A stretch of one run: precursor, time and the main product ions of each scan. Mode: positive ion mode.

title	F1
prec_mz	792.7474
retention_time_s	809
|mass|Relative|
|---|---|
|792.7368|999|
|790.5782|814|
|679.4565|232|
|790.7229|190|
|788.7482|168|
|790.6508|152|
|789.7779|142|
|128.1049|132|
|789.5498|128|
|535.2688|124|
|548.3916|123|
|396.3644|119|
|692.7083|111|
|295.0668|101|
$$$$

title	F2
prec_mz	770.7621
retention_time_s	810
|mass|Relative|
|---|---|
|770.7546|999|
|768.7394|803|
|767.7246|134|
|766.7189|90|
$$$$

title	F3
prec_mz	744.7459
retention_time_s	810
|mass|Relative|
|---|---|
|744.7371|999|
|742.7228|775|
|741.7111|163|
|740.7062|153|
$$$$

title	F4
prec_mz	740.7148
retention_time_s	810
|mass|Relative|
|---|---|
|740.7072|999|
|738.6910|426|
|738.6260|320|
|474.3834|159|
|500.3986|96|
|236.1481|89|
|737.6697|69|
|482.3800|67|
|737.7603|64|
|736.6782|60|
|475.3809|47|
|475.4192|41|
|736.7637|40|
|501.4055|32|
$$$$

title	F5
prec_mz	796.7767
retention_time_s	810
|mass|Relative|
|---|---|
|796.7672|999|
|794.7527|727|
|793.7418|119|
|792.7308|61|
|146.1201|35|
|793.5446|32|
|793.6060|29|
$$$$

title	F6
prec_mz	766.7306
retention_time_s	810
|mass|Relative|
|---|---|
|766.7233|999|
|764.6406|463|
|764.7054|288|
|500.3954|246|
|501.3965|83|
|236.1497|59|
|763.6986|56|
|762.7655|54|
|763.7735|54|
|350.2027|48|
|480.3252|45|
|483.3921|43|
|482.3863|36|
|105.0693|35|
$$$$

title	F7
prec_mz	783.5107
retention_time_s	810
|mass|Relative|
|---|---|
|783.5015|999|
|780.7375|323|
|781.7360|296|
|779.7241|78|
|279.0842|54|
|146.1163|49|
|105.0719|45|
|779.7918|44|
|781.6222|44|
|558.5378|41|
|638.6548|41|
|639.6830|40|
|781.5438|39|
|312.2035|39|
$$$$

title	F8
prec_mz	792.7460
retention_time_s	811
|mass|Relative|
|---|---|
|792.7376|999|
|790.5777|854|
|789.5485|438|
|790.7682|386|
|790.7249|344|
|789.7787|225|
|677.4271|173|
|617.4100|142|
|146.1163|119|
|356.2387|110|
|679.4361|107|
|678.4432|102|
|232.1422|98|
|788.7278|96|
$$$$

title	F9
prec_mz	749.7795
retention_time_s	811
|mass|Relative|
|---|---|
|746.7454|999|
|745.7469|946|
|749.7687|849|
|747.7496|604|
|747.5734|281|
|709.3800|187|
|746.5579|146|
|747.5042|129|
|747.6546|110|
|695.3440|69|
|745.5530|66|
|523.3253|63|
|745.6126|63|
|505.3484|62|
$$$$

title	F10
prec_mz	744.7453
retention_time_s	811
|mass|Relative|
|---|---|
|744.7380|999|
|742.7220|819|
|741.7097|226|
|740.7080|121|
$$$$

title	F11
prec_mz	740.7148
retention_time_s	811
|mass|Relative|
|---|---|
|740.7067|999|
|738.6916|405|
|738.6230|400|
|500.3975|181|
|736.7642|159|
|474.3810|129|
|236.1497|105|
|737.6880|69|
|501.3932|57|
|736.6725|55|
|475.3827|42|
|737.7716|39|
|144.1060|38|
|456.3694|34|
$$$$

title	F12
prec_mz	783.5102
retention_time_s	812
|mass|Relative|
|---|---|
|783.5029|999|
|781.7381|457|
|780.7365|365|
|779.7246|115|
|122.0949|91|
|640.6761|81|
|779.5046|69|
|163.1228|65|
|781.5977|62|
|173.0800|61|
|585.8426|60|
|780.5496|60|
|279.0872|51|
|297.0980|43|
$$$$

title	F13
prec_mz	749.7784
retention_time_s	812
|mass|Relative|
|---|---|
|746.7469|999|
|749.7718|918|
|745.7365|886|
|747.7545|652|
|747.5798|613|
|709.3824|143|
|635.4562|135|
|745.5532|130|
|122.0972|113|
|746.5453|112|
|747.8252|92|
|572.9130|81|
|636.4530|76|
|105.0673|74|
$$$$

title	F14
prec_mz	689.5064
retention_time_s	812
|mass|Relative|
|---|---|
|689.4988|999|
|687.5244|314|
|686.6547|302|
|577.3729|275|
|578.3784|229|
|687.6504|203|
|687.4714|175|
|353.1209|138|
|465.2429|132|
|686.5432|132|
|685.4797|101|
|466.2520|86|
|142.9400|84|
|685.6583|80|
$$$$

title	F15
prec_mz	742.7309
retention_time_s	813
|mass|Relative|
|---|---|
|742.7227|999|
|740.7080|452|
|739.6960|123|
|739.6293|81|
|738.6887|67|
|738.6262|47|
|740.6320|32|
|474.3792|26|
|236.1494|26|
|500.4010|23|
|501.3979|21|
|475.3851|21|
|456.3673|18|
$$$$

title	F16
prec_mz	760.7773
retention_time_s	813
|mass|Relative|
|---|---|
|760.7674|999|
|500.3954|495|
|758.7523|381|
|757.7445|166|
|756.7289|165|
|236.1485|109|
|482.3857|100|
|501.3976|78|
|758.6237|52|
|758.5789|50|
|162.1128|37|
|673.5446|37|
|718.5311|36|
|645.4255|34|
$$$$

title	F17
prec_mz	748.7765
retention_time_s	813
|mass|Relative|
|---|---|
|745.7434|999|
|748.7686|785|
|744.7360|770|
|746.7475|610|
|709.3696|99|
|635.4443|96|
|745.5372|83|
|712.3962|56|
|710.3895|49|
|746.6553|40|
$$$$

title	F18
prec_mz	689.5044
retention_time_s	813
|mass|Relative|
|---|---|
|689.4974|999|
|577.3716|191|
|686.6641|169|
|578.3746|130|
|465.2397|107|
|687.4714|103|
|466.2492|96|
|687.6544|88|
|687.5203|70|
|687.5624|54|
|337.1682|48|
|390.3734|48|
|645.4256|45|
|616.5753|41|
$$$$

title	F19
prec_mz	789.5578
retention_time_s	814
|mass|Relative|
|---|---|
|789.5486|999|
|279.0871|203|
|677.4233|137|
|729.5261|118|
|786.5848|116|
|297.0983|115|
|617.4049|96|
|787.5847|71|
|730.5342|61|
|786.7729|59|
|787.7776|52|
|207.1027|48|
|280.0904|46|
|505.2811|45|
$$$$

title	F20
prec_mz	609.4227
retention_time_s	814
|mass|Relative|
|---|---|
|609.4167|999|
|607.5573|147|
|441.2250|110|
|146.1210|98|
|605.5392|85|
|147.1169|83|
|589.5886|83|
|253.1110|79|
|607.2778|78|
|423.9958|77|
|607.4415|69|
|606.5556|63|
|539.2686|52|
$$$$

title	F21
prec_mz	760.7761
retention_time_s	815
|mass|Relative|
|---|---|
|760.7691|999|
|500.3938|636|
|758.7534|612|
|757.7451|214|
|236.1492|155|
|501.3981|146|
|756.7388|129|
|482.3876|86|
|757.5490|64|
|758.5604|64|
|410.2167|58|
|283.2613|53|
|277.1823|49|
|141.8720|42|
$$$$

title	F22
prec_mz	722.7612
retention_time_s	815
|mass|Relative|
|---|---|
|722.7542|999|
|720.7350|716|
|720.5425|204|
|719.7209|181|
|460.4023|104|
|450.2880|90|
|458.3874|78|
|442.3606|60|
|146.1127|55|
|562.4108|54|
|346.2852|52|
|718.7245|51|
|216.1396|50|
|278.1318|49|
$$$$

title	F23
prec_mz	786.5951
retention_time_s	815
|mass|Relative|
|---|---|
|279.0859|999|
|786.5862|945|
|729.5285|596|
|677.4236|486|
|297.0960|473|
|207.1024|463|
|784.7575|428|
|617.4045|403|
|783.7559|389|
|261.0781|375|
|730.5269|316|
|235.0949|261|
|782.7468|235|
|678.4266|233|
$$$$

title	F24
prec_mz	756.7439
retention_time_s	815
|mass|Relative|
|---|---|
|754.7177|999|
|756.7368|972|
|753.5559|311|
|754.5579|177|
|752.7108|166|
|753.6970|139|
|473.9203|82|
|108.9145|80|
|271.1496|80|
|394.4189|80|
|754.4327|80|
|530.4269|78|
|652.6697|70|
|569.4456|69|
$$$$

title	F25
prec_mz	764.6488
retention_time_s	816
|mass|Relative|
|---|---|
|764.6391|999|
|500.3952|617|
|761.7709|399|
|760.7661|244|
|501.3981|187|
|236.1490|176|
|762.7604|141|
|482.3800|126|
|279.0858|111|
|353.1612|107|
|762.6910|99|
|297.0940|85|
|235.0942|64|
|144.1015|58|
$$$$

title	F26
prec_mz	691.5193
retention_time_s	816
|mass|Relative|
|---|---|
|691.5111|999|
|689.4949|686|
|688.6722|164|
|579.3842|160|
|460.3950|153|
|577.3735|127|
|689.6661|97|
|458.3847|84|
|580.3877|82|
|578.3755|80|
|581.3885|73|
|465.2462|66|
|687.6618|66|
|688.5822|56|
$$$$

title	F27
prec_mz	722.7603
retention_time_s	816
|mass|Relative|
|---|---|
|722.7516|999|
|720.7382|578|
|643.4273|134|
|720.5408|122|
|719.7263|111|
|719.6118|76|
|458.3866|72|
|461.4007|65|
|719.4819|60|
|460.3971|57|
|662.4397|56|
|609.4131|55|
|718.7245|54|
|338.1647|47|
$$$$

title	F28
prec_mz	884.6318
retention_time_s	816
|mass|Relative|
|---|---|
|884.6208|999|
|374.1589|158|
|825.6052|127|
|881.8011|115|
|591.2659|109|
|328.1554|94|
|122.0977|90|
|592.2645|90|
|824.6052|88|
|712.4741|85|
|826.6198|78|
|284.1752|72|
|882.5874|72|
|882.7602|72|
$$$$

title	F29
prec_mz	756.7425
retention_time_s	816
|mass|Relative|
|---|---|
|756.7329|999|
|754.7194|809|
|753.5514|499|
|754.5502|243|
|122.0968|106|
|147.1190|94|
|711.3853|94|
|752.7431|90|
|752.7055|85|
|691.4825|57|
|753.7169|57|
|139.0973|56|
|754.3450|52|
|712.3764|51|
$$$$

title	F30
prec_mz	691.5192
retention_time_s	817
|mass|Relative|
|---|---|
|691.5103|999|
|689.4929|223|
|579.3829|116|
|689.6772|71|
|460.3980|69|
|146.1195|67|
|458.3845|64|
|577.3713|55|
|467.2643|51|
|688.6754|47|
|355.1429|47|
|580.3995|38|
|687.6492|38|
|688.5557|37|
$$$$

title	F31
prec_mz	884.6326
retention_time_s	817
|mass|Relative|
|---|---|
|884.6210|999|
|374.1615|206|
|146.1164|115|
|825.6019|81|
|824.5975|72|
|328.1550|71|
|881.5869|70|
|882.6827|70|
|712.4778|67|
|393.1741|64|
|448.2337|59|
|882.5809|58|
|882.8599|58|
|122.0960|55|
$$$$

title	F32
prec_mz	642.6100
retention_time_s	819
|mass|Relative|
|---|---|
|642.6063|999|
|144.1013|69|
|640.6643|67|
|146.1113|63|
|360.2350|57|
|639.6729|56|
|556.5801|51|
|467.7155|48|
|639.9300|47|
|480.4244|46|
|173.1393|45|
|639.5526|42|
|354.1691|35|
|639.4257|33|
$$$$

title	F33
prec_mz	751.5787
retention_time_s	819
|mass|Relative|
|---|---|
|748.7670|999|
|749.7705|707|
|747.7548|328|
|709.3804|250|
|749.5138|178|
|710.3881|168|
|711.3848|168|
|748.6069|151|
|747.5787|138|
|431.2606|133|
|749.6765|112|
|146.1170|107|
|748.6925|101|
|432.2303|98|
$$$$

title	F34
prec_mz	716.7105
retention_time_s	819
|mass|Relative|
|---|---|
|716.7042|999|
|714.6868|715|
|713.6729|288|
|713.4953|233|
|714.5042|222|
|713.6049|203|
|712.6070|195|
|713.7658|193|
|264.2678|148|
|714.6197|136|
|236.1525|127|
|675.4376|119|
|715.1074|114|
|712.6854|112|
$$$$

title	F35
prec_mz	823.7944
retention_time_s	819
|mass|Relative|
|---|---|
|823.7822|999|
|820.7620|667|
|821.7646|587|
|279.0905|289|
|297.0949|287|
|819.6456|249|
|821.6041|227|
|820.6653|211|
|490.1517|196|
|651.4791|169|
|235.0941|160|
|602.2809|160|
|521.3329|158|
|189.0951|156|
$$$$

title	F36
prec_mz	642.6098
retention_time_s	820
|mass|Relative|
|---|---|
|642.6053|999|
|640.6709|95|
|639.6571|86|
|638.6608|59|
|446.3757|54|
|640.5737|54|
|311.2911|53|
|432.3738|49|
|640.4727|40|
|95.0526|40|
|224.1330|40|
|639.5383|39|
|640.4114|39|
|414.3615|32|
$$$$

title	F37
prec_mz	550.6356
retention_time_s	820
|mass|Relative|
|---|---|
|550.6315|999|
|532.5127|219|
|298.3480|147|
|205.1604|121|
|461.3742|118|
|262.2498|116|
|460.3740|114|
|255.2105|111|
|157.0993|105|
|460.4200|91|
|534.5251|90|
|533.5138|89|
|548.5161|77|
|502.4651|72|
$$$$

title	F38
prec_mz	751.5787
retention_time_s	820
|mass|Relative|
|---|---|
|748.7689|999|
|751.5704|949|
|749.7798|687|
|747.7561|237|
|709.3879|229|
|749.5231|122|
|748.6758|116|
|749.5727|108|
|122.0952|107|
|749.4893|107|
|146.1168|100|
|748.5715|92|
|747.5748|90|
|710.3744|87|
$$$$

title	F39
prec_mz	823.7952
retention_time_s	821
|mass|Relative|
|---|---|
|823.7884|999|
|821.7666|681|
|820.7724|377|
|821.5905|271|
|819.6484|249|
|297.0977|218|
|146.1191|214|
|279.0883|212|
|821.5413|188|
|233.0833|177|
|820.6766|155|
|208.0964|143|
|820.3720|139|
|819.5581|135|
$$$$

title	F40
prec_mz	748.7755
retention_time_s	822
|mass|Relative|
|---|---|
|745.7419|999|
|744.7379|708|
|748.7718|659|
|746.7500|592|
|745.5701|91|
|709.3879|83|
|635.4495|74|
|745.8721|72|
|746.5703|70|
|401.2878|48|
|746.8607|47|
|746.4178|43|
|746.6415|43|
|521.3077|42|
$$$$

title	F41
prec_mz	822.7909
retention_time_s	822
|mass|Relative|
|---|---|
|822.7844|999|
|820.7630|361|
|818.6509|289|
|819.6525|176|
|819.5889|174|
|651.4833|149|
|122.0953|121|
|217.1143|118|
|297.0922|118|
|409.2094|117|
|819.8368|107|
|279.0935|104|
|492.1458|100|
|602.2853|90|
$$$$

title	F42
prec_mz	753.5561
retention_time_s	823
|mass|Relative|
|---|---|
|753.5508|999|
|750.7788|206|
|750.6965|185|
|749.7700|147|
|709.3754|134|
|751.5711|112|
|751.7183|109|
|751.7860|90|
|711.3771|86|
|146.1182|82|
|710.3876|75|
|423.2665|65|
|399.3206|56|
|750.5029|56|
$$$$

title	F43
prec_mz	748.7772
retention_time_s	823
|mass|Relative|
|---|---|
|745.7421|999|
|744.7374|721|
|746.7457|644|
|748.7675|590|
|401.2899|104|
|745.5684|97|
|709.3802|95|
|711.3892|85|
|746.5814|82|
|635.4506|66|
|636.4480|48|
|409.1810|46|
|217.1231|44|
|745.6474|43|
$$$$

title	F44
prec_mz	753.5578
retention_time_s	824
|mass|Relative|
|---|---|
|753.5486|999|
|750.7692|364|
|749.7772|222|
|146.1208|204|
|751.7670|186|
|750.5226|120|
|751.5877|117|
|751.7099|113|
|749.5698|111|
|709.3923|97|
|750.7143|91|
|711.3776|90|
|749.5241|85|
|751.6344|77|
$$$$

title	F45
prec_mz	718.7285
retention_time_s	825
|mass|Relative|
|---|---|
|716.7059|999|
|460.3976|383|
|458.3877|219|
|122.0989|197|
|716.5499|188|
|715.6389|178|
|715.6989|173|
|715.5416|146|
|173.1406|141|
|217.0500|141|
|712.7330|141|
|103.1283|139|
|714.7097|117|
|144.1018|107|
$$$$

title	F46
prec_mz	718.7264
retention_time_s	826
|mass|Relative|
|---|---|
|716.7110|999|
|718.7210|871|
|715.6923|389|
|714.6841|229|
|458.3822|190|
|715.5675|174|
|390.2605|160|
|716.4570|153|
|291.1863|135|
|460.3963|135|
|365.2890|130|
|467.3759|103|
|716.2919|103|
|716.3760|94|
$$$$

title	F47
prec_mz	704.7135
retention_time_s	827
|mass|Relative|
|---|---|
|702.6857|999|
|591.3863|981|
|479.2578|696|
|701.6671|429|
|592.3937|263|
|422.3823|227|
|593.4008|220|
|700.6765|216|
|702.4573|194|
|233.0838|191|
|638.6525|191|
|165.1605|180|
|701.4803|178|
|684.5992|176|
$$$$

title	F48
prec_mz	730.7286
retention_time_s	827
|mass|Relative|
|---|---|
|730.7196|999|
|728.7064|463|
|727.6885|179|
|664.6785|137|
|311.2888|119|
|727.6124|107|
|726.6782|106|
|726.7356|104|
|728.6055|95|
|484.4014|90|
|727.7798|90|
|313.2172|82|
|585.3253|82|
|728.4708|78|
$$$$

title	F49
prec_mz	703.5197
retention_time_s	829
|mass|Relative|
|---|---|
|703.5099|999|
|591.3845|351|
|592.3846|110|
|479.2622|74|
|700.6696|48|
|480.2693|34|
|701.4785|31|
|367.1353|30|
|593.3927|28|
|701.6622|25|
|350.1252|21|
|701.5242|21|
|700.5349|20|
|480.4655|20|
$$$$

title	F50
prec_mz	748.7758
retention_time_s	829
|mass|Relative|
|---|---|
|745.7379|999|
|746.7469|705|
|744.7344|681|
|748.7681|577|
|745.5519|189|
|746.5587|113|
|746.6516|83|
|709.3796|81|
|745.4789|66|
|634.4318|57|
|105.0696|53|
|595.3283|49|
|711.3792|48|
|743.6290|48|
$$$$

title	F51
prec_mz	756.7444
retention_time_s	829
|mass|Relative|
|---|---|
|756.7352|999|
|754.7241|538|
|474.3825|108|
|753.5417|108|
|753.7036|107|
|752.5864|102|
|752.7057|101|
|146.1163|90|
|754.5257|75|
|438.3072|73|
|256.1187|72|
|200.1243|57|
|236.1676|57|
$$$$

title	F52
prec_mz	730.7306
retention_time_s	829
|mass|Relative|
|---|---|
|728.6982|999|
|727.6852|947|
|664.6654|300|
|712.3949|296|
|107.0831|257|
|728.6089|249|
|728.4212|223|
|726.6908|219|
|631.5910|197|
|128.1055|180|
|726.5936|180|
|728.5228|180|
$$$$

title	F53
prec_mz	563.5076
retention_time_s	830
|mass|Relative|
|---|---|
|563.5057|999|
|561.4027|86|
|561.5112|62|
|560.5159|58|
|158.1057|50|
|282.2777|38|
$$$$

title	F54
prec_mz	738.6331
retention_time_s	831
|mass|Relative|
|---|---|
|738.6269|999|
|735.7574|587|
|736.7686|550|
|474.3807|377|
|734.7535|344|
|500.3947|326|
|236.1504|226|
|456.3688|160|
|736.6788|133|
|475.3813|113|
|482.3864|64|
|501.3997|64|
|735.4964|57|
|736.4859|37|
$$$$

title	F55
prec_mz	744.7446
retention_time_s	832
|mass|Relative|
|---|---|
|744.7401|999|
|742.7244|955|
|741.7121|219|
|740.7059|172|
|740.6346|65|
|105.0699|43|
$$$$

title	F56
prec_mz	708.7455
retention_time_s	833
|mass|Relative|
|---|---|
|708.7349|999|
|706.7196|426|
|705.5190|178|
|705.7065|117|
|704.5086|71|
|704.7116|62|
|706.5254|58|
|592.3804|51|
|474.3776|46|
|593.3889|39|
|146.1165|27|
|639.6702|21|
|323.1685|20|
|638.6643|19|
$$$$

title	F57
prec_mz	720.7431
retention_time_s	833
|mass|Relative|
|---|---|
|720.7354|999|
|718.7158|394|
|717.7081|146|
|460.3897|97|
|717.5219|85|
|464.3137|78|
|486.4177|77|
|458.3874|76|
|716.6943|76|
|199.9431|75|
|122.0969|73|
|718.4639|71|
|162.1100|57|
|461.3928|51|
$$$$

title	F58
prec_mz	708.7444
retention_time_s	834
|mass|Relative|
|---|---|
|708.7339|999|
|706.7182|485|
|705.5217|229|
|706.5232|111|
|705.7046|65|
|593.3909|46|
|474.3804|30|
|704.7025|28|
|704.5150|27|
|304.1497|23|
|236.1452|22|
|323.1663|21|
|434.2891|20|
$$$$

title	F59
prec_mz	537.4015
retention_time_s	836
|mass|Relative|
|---|---|
|264.2662|999|
|520.5038|604|
|282.2750|400|
|265.2708|333|
|252.2651|216|
|521.5120|210|
|283.2803|134|
|208.2057|132|
|490.4950|100|
|495.3149|91|
|502.5082|72|
|495.2652|63|
|523.5129|62|
|236.2375|60|
$$$$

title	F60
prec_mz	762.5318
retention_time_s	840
|mass|Relative|
|---|---|
|663.4483|999|
|495.2626|550|
|551.3228|406|
|664.4490|373|
|607.3859|207|
|552.3274|187|
|760.7613|178|
|439.1984|175|
|496.2643|170|
|665.4534|150|
|500.3858|118|
|100.0747|98|
|608.3865|88|
|440.1960|65|
$$$$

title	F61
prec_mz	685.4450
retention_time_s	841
|mass|Relative|
|---|---|
|685.4357|999|
|222.1548|5|
$$$$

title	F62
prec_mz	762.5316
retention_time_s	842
|mass|Relative|
|---|---|
|663.4531|999|
|495.2650|573|
|551.3266|381|
|664.4569|353|
|496.2670|166|
|607.3897|164|
|439.2001|129|
|552.3297|120|
|759.5733|113|
|665.4567|104|
|760.7659|104|
|500.3912|102|
|100.0767|96|
|725.3738|74|
$$$$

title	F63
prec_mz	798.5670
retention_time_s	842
|mass|Relative|
|---|---|
|136.1120|999|
|796.7656|403|
|137.1114|186|
|795.7589|99|
|134.0934|92|
|794.7514|63|
|663.4603|46|
|665.4529|41|
$$$$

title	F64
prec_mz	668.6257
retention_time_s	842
|mass|Relative|
|---|---|
|665.4549|999|
|496.2705|887|
|666.4517|791|
|440.2089|675|
|497.2710|558|
|666.6879|541|
|609.3988|483|
|553.3241|441|
|441.2137|420|
|383.1392|308|
|498.2857|300|
|552.3268|296|
|610.4095|279|
|664.4475|271|
$$$$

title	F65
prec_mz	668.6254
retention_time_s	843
|mass|Relative|
|---|---|
|668.6156|999|
|496.2664|142|
|665.4535|134|
|666.4567|106|
|666.6816|90|
|497.2759|73|
|440.2088|68|
|609.3965|62|
|142.9351|51|
|631.4648|49|
|553.3304|43|
|666.5248|42|
|665.5525|42|
|495.2642|39|
$$$$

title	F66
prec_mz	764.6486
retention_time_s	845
|mass|Relative|
|---|---|
|764.6375|999|
|663.4550|662|
|500.3939|532|
|760.5788|523|
|495.2666|489|
|664.4553|478|
|762.7836|438|
|236.1514|335|
|761.7676|319|
|551.3296|288|
|761.5789|283|
|496.2707|199|
|501.3942|193|
|760.7659|192|
$$$$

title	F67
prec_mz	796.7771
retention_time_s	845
|mass|Relative|
|---|---|
|796.7671|999|
|794.7510|412|
|136.1118|345|
|137.1094|86|
|134.0964|71|
|128.1070|56|
|793.7333|55|
|663.4468|54|
|793.8337|40|
|794.6429|34|
|664.4538|33|
|496.2757|32|
|639.2147|32|
|794.2559|30|
$$$$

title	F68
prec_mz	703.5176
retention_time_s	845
|mass|Relative|
|---|---|
|703.5104|999|
|632.4653|179|
|591.3855|177|
|701.5397|166|
|700.6620|163|
|701.4016|163|
|592.3860|142|
|495.2641|104|
|663.4583|92|
|699.6302|92|
|479.2717|84|
|638.6661|80|
|701.6700|67|
|350.1594|64|
$$$$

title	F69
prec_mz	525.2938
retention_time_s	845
|mass|Relative|
|---|---|
|525.2913|999|
|523.2686|436|
|522.5961|268|
|523.5955|241|
|522.5123|90|
|523.3900|87|
|195.9952|84|
$$$$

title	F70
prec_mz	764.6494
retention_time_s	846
|mass|Relative|
|---|---|
|764.6407|999|
|760.5791|779|
|500.3949|757|
|762.7824|619|
|761.5812|600|
|663.4574|244|
|761.7764|243|
|495.2666|224|
|664.4564|219|
|501.3978|210|
|760.7708|210|
|236.1500|174|
|762.5859|151|
|502.4001|134|
$$$$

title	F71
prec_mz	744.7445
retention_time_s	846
|mass|Relative|
|---|---|
|742.7233|999|
|744.7377|841|
|741.7079|172|
|740.7050|152|
$$$$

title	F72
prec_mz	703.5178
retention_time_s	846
|mass|Relative|
|---|---|
|703.5122|999|
|591.3906|295|
|701.3957|206|
|701.5385|189|
|479.2584|172|
|700.6763|162|
|633.4867|155|
|701.6742|149|
|699.6454|133|
|461.2561|130|
|535.2615|116|
|700.4677|115|
|291.3009|106|
|349.2451|100|
$$$$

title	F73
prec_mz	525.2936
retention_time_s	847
|mass|Relative|
|---|---|
|525.2858|999|
|522.5984|384|
|523.2729|265|
|523.6031|253|
|523.2225|119|
|367.1986|81|
|298.3431|79|
|451.2098|76|
$$$$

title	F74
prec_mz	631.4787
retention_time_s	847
|mass|Relative|
|---|---|
|631.4724|999|
|142.9404|360|
|144.9359|57|
|143.9376|56|
|629.6724|54|
|629.3072|50|
|614.4937|47|
|616.5968|45|
|158.1900|39|
|121.1030|38|
|513.4220|38|
|628.5424|29|
|629.3631|27|
|629.4488|27|
$$$$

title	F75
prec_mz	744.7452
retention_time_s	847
|mass|Relative|
|---|---|
|742.7247|999|
|744.7394|765|
|741.7115|192|
|740.7105|80|
|742.6333|51|
|740.8093|44|
$$$$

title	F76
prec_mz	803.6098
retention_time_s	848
|mass|Relative|
|---|---|
|146.1184|999|
|803.6027|551|
|631.4702|213|
|800.7604|132|
|801.6074|109|
|364.2323|104|
|632.4731|104|
|800.6925|101|
|799.6420|86|
|122.1017|83|
|472.3638|81|
|497.6644|78|
|128.1019|75|
|799.7741|72|
$$$$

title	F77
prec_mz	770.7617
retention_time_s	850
|mass|Relative|
|---|---|
|768.7353|999|
|767.7237|226|
|631.4707|183|
|632.4702|143|
|142.9367|118|
|766.7216|103|
|767.4482|88|
|769.0847|75|
|633.4763|73|
|146.1194|70|
|768.5927|70|
|767.6384|69|
|181.0499|68|
|277.7877|67|
$$$$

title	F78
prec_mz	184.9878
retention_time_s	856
|mass|Relative|
|---|---|
|116.9716|999|
|143.9585|626|
|126.9679|601|
|99.9687|507|
|98.9617|419|
|117.9802|393|
|118.9673|385|
|100.9567|248|
|145.9532|243|
|101.9646|238|
|127.9747|216|
|141.9580|213|
|119.9760|211|
|161.9709|198|
$$$$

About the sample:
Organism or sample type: Cyanobacteria
Acquired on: maXis
Preparation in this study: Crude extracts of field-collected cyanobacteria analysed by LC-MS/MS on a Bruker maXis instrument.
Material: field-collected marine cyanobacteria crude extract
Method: maXis LC-MS/MS
Dataset: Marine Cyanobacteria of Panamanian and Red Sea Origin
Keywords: cyanobacteria
Repository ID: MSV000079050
